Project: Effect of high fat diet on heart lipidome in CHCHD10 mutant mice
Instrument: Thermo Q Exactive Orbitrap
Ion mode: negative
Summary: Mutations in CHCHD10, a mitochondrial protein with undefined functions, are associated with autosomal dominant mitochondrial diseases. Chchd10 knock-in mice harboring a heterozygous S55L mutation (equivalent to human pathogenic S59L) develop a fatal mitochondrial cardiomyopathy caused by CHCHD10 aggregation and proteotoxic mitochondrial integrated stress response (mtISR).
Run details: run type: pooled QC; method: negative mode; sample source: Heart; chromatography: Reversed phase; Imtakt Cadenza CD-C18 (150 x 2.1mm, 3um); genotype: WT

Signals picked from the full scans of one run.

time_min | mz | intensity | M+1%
6.20 | 688.261 | 2.4e5 | -
6.20 | 539.996 | 2.3e5 | -
6.20 | 619.340 | 8.4e4 | -
6.22 | 625.309 | 2.2e5 | -
6.22 | 1598.978 | 2.2e5 | -
6.22 | 255.232 | 2.1e5 | -
6.22 | 533.302 | 2.1e5 | -
6.22 | 523.304 | 2.1e5 | -
6.22 | 686.260 | 2.0e5 | -
6.22 | 727.264 | 1.1e5 | -
6.23 | 325.275 | 5.8e5 | -
6.23 | 655.312 | 3.3e5 | -
6.23 | 691.001 | 1.9e5 | -
6.23 | 1023.642 | 1.8e5 | 35
6.23 | 559.326 | 1.8e5 | -
6.23 | 307.264 | 1.6e5 | -
6.23 | 820.517 | 1.3e5 | -
6.24 | 676.305 | 4.9e5 | 40
6.24 | 584.357 | 2.7e5 | -
6.24 | 1165.619 | 2.4e5 | -
6.24 | 1093.620 | 2.3e5 | -
6.24 | 1149.639 | 1.9e5 | -
6.24 | 692.280 | 1.5e5 | -
6.24 | 681.410 | 1.3e5 | -
6.24 | 1155.622 | 8.9e4 | -
6.25 | 660.289 | 2.8e5 | -
6.25 | 610.324 | 2.5e5 | -
6.26 | 598.288 | 1.9e5 | -
6.26 | 722.296 | 1.3e5 | -
6.26 | 1566.962 | 1.2e5 | -
6.26 | 645.334 | 1.1e5 | -
6.28 | 1136.707 | 2.6e5 | 63
6.28 | 515.378 | 1.7e5 | -
6.28 | 694.994 | 1.7e5 | -
6.28 | 326.278 | 1.4e5 | -
6.28 | 337.199 | 1.2e5 | -
6.28 | 744.293 | 1.1e5 | -
6.28 | 352.134 | 9.8e4 | -
6.28 | 321.210 | 8.5e4 | -
6.28 | 1068.722 | 9.6e5 | 56
6.28 | 1085.713 | 1.6e5 | 89
6.30 | 703.349 | 1.7e5 | -
6.30 | 1166.991 | 9.7e4 | -
6.30 | 1120.694 | 9.3e4 | -
6.31 | 513.369 | 8.1e5 | -
6.31 | 514.374 | 5.7e5 | -
6.31 | 563.361 | 4.5e5 | 36
6.31 | 625.362 | 3.5e5 | 39
6.31 | 1101.781 | 3.4e5 | 45
6.31 | 639.344 | 2.4e5 | 39
6.31 | 658.367 | 1.2e5 | -
6.33 | 593.303 | 8.9e5 | 30
6.33 | 590.380 | 6.6e5 | 30
6.33 | 484.331 | 3.0e5 | -
6.33 | 497.288 | 2.7e5 | -
6.33 | 687.368 | 2.7e5 | 18
6.33 | 1006.686 | 2.1e5 | 63
6.33 | 657.352 | 2.0e5 | -
6.33 | 553.325 | 1.5e5 | 30
6.33 | 1078.667 | 1.3e5 | 73
6.33 | 660.350 | 1.2e5 | -
6.33 | 1111.727 | 1.0e5 | -
6.33 | 1084.708 | 9.9e4 | -
6.33 | 609.351 | 9.5e4 | -
6.33 | 1169.767 | 8.9e4 | -
6.35 | 583.336 | 9.1e5 | 27
6.35 | 1094.738 | 8.4e5 | 62
6.35 | 556.318 | 7.5e5 | -
6.35 | 1087.694 | 6.7e5 | 67
6.35 | 618.318 | 5.0e5 | -
6.35 | 548.301 | 3.5e5 | 26
6.35 | 521.283 | 2.3e5 | -
6.35 | 1162.725 | 2.3e5 | 59
6.35 | 709.365 | 1.9e5 | -
6.35 | 696.304 | 1.9e5 | -
6.35 | 610.335 | 1.2e5 | -
6.35 | 712.275 | 1.1e5 | -
6.35 | 631.349 | 9.7e4 | -
6.35 | 719.317 | 8.8e4 | -
6.35 | 558.314 | 1.9e5 | 41
6.35 | 714.277 | 1.6e5 | -
6.35 | 651.325 | 1.5e5 | -
6.35 | 1155.680 | 1.5e5 | 90
6.35 | 624.305 | 1.2e5 | -
6.35 | 645.288 | 1.2e5 | -
6.37 | 680.323 | 2.8e5 | 40
6.37 | 650.307 | 2.0e5 | -
6.37 | 686.305 | 1.3e5 | -
6.37 | 711.270 | 1.3e5 | -
6.37 | 483.290 | 1.1e5 | 33
6.37 | 529.295 | 9.4e4 | -
6.38 | 973.626 | 9.2e5 | 63
6.38 | 980.670 | 4.4e5 | 57
6.38 | 702.321 | 2.8e5 | 36
6.38 | 519.266 | 2.3e5 | -
6.38 | 999.642 | 1.6e5 | 86
6.38 | 553.206 | 1.5e5 | -
6.38 | 255.232 | 1.2e5 | -
6.38 | 547.287 | 1.1e5 | -
6.38 | 1048.656 | 9.3e4 | 78
